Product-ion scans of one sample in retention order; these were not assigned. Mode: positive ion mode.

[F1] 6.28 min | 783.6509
#m/z	INTENSITY
86.097	33
125.000	80
184.073	999
184.850	28
184.864	32
184.959	65
185.075	320
496.337	26
497.341	32
781.061	176

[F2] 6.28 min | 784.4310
#m/z	INTENSITY
124.999	37
184.073	999
185.075	379
186.077	146
782.057	79

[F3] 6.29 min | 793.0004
#m/z	INTENSITY
124.999	27
184.073	868
185.075	233
186.077	84
758.565	45
759.572	47
760.571	21
782.563	59
783.567	68
784.571	999
785.583	40

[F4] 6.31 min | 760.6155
#m/z	INTENSITY
125.000	46
184.073	999
185.076	416
186.077	215
758.139	95
758.565	26

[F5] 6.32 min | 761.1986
#m/z	INTENSITY
124.999	30
184.073	999
185.076	325
186.077	188
759.136	27

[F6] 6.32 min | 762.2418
#m/z	INTENSITY
125.000	26
184.073	999
185.076	424
186.077	374
187.080	60
759.132	21
760.138	26
760.574	169

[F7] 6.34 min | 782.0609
#m/z	INTENSITY
86.098	24
125.000	60
184.073	999
184.850	24
184.960	60
185.066	23
185.166	22
496.337	43
780.062	140

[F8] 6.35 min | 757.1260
#m/z	INTENSITY
184.073	397
579.532	999

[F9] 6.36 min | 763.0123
#m/z	INTENSITY
124.999	44
184.073	999
185.076	487
186.078	425
187.080	123
188.081	36
579.533	187
756.553	78
757.554	347
758.567	770

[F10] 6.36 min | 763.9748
#m/z	INTENSITY
184.073	146
185.076	67
186.077	79
579.534	725
623.501	999

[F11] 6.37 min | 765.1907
#m/z	INTENSITY
184.072	35
579.533	999
580.536	644
623.503	781
624.502	888
748.547	53
762.580	48
763.585	301

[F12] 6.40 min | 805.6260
#m/z	INTENSITY
184.073	489
185.075	15
581.540	10
622.487	36
625.514	14
746.478	35
758.568	17
766.555	32
780.551	11
783.569	14
784.583	303
785.585	302
786.590	35
787.607	11
803.036	11
805.620	999

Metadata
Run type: pooled QC
Dataset: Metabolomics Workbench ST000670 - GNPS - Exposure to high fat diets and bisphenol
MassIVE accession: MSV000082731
